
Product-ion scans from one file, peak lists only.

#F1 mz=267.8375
**> 60 %** 67.0549
**25–60 %** 79.0549, 93.0704, 105.0701, 125.0963, 137.0963, 163.9656, 217.8376

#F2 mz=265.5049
**> 60 %** 79.0548, 91.0547, 155.0856, 169.0863, 193.1226, 211.1124
**25–60 %** 55.0550, 153.0702

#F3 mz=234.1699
**> 60 %** 67.0549, 81.0705, 91.0546, 184.1699
**25–60 %** 148.0869

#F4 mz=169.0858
**> 60 %** 72.9378
**25–60 %** 59.0499, 69.0706, 108.9585, 119.0858

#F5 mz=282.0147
**> 60 %** 57.0706, 71.0862
**25–60 %** 174.1855, 208.9980, 232.0147
**5–25 %** 100.0760

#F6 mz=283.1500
**> 60 %** 116.0707, 233.1500
**25–60 %** 72.0450, 90.9481, 100.0760, 131.9744
**5–25 %** 70.0658, 208.9984

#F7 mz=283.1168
**> 60 %** 72.0451, 87.0445, 170.1179
**25–60 %** 67.0550, 91.0546, 162.0910, 233.1168

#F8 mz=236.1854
**> 60 %** 88.0761, 186.1854
**25–60 %** 56.0502, 74.0607

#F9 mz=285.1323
**> 60 %** 58.0659, 115.9070, 235.1324

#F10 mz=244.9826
**> 60 %** 159.0654
**25–60 %** 55.9352, 128.9512
**5–25 %** 146.9617, 194.9826

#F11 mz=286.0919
**> 60 %** 176.9721, 218.1542, 236.0919
**25–60 %** 86.0605, 128.9509, 217.9991
**5–25 %** 124.0872, 162.0916

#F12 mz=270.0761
**> 60 %** 192.0811
**25–60 %** 171.0141, 179.0733, 220.0761
**5–25 %** 81.0705

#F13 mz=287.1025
**> 60 %** 194.0968, 237.1025
**25–60 %** 179.0732, 192.0811

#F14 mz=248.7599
**> 60 %** 68.0378, 73.0290, 198.7599

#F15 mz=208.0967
**> 60 %** 99.0809, 158.0967
**25–60 %** 81.0705, 87.0446, 95.0859

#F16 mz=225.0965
**> 60 %** 59.0499, 73.0291, 151.0968, 175.0965
**25–60 %** 133.0862

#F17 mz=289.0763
**> 60 %** 133.0862
**25–60 %** 239.0763
**5–25 %** 107.0705

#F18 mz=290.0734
**> 60 %** 240.0734
**25–60 %** 73.0291, 135.0303, 195.1230
**5–25 %** 223.1181

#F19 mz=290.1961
**> 60 %** 105.0702, 119.0857, 194.0302, 240.1961
**25–60 %** 71.0500, 85.0655, 99.0811, 131.0856, 184.1053, 216.9950

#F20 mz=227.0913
**> 60 %** 79.0549, 91.0547, 105.0702
**25–60 %** 115.0544
**5–25 %** 65.0393, 177.0913

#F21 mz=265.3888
**> 60 %** 57.0343
**25–60 %** 101.0174, 145.0861, 215.3888

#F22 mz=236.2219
**> 60 %** 57.0706, 130.1593, 186.2219
**25–60 %** 86.0969

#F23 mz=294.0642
**> 60 %** 181.0735
**25–60 %** 106.0654, 139.0630, 244.0642

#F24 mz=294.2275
**> 60 %** 244.2275
**25–60 %** 57.0706, 100.0761

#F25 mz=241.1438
**> 60 %** 55.0551, 71.0862, 100.3776, 171.2619, 191.1438

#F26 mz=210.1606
**> 60 %** 72.9378, 90.9482, 113.9639, 149.9852
**25–60 %** 55.9352, 60.0451, 101.0601, 147.9702, 160.1606
**5–25 %** 125.9611

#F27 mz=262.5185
**> 60 %** 75.0448, 97.0652, 147.0920
**25–60 %** 114.0492, 206.1286

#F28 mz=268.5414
**> 60 %** 70.0658
**25–60 %** 88.0222, 100.0758, 172.1153

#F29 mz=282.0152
**> 60 %** 56.0139, 69.9930
**25–60 %** 125.0348, 144.1021, 200.9960, 232.0152

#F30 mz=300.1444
**> 60 %** 101.0601, 250.1443
**25–60 %** 87.0447, 95.0496, 186.0217
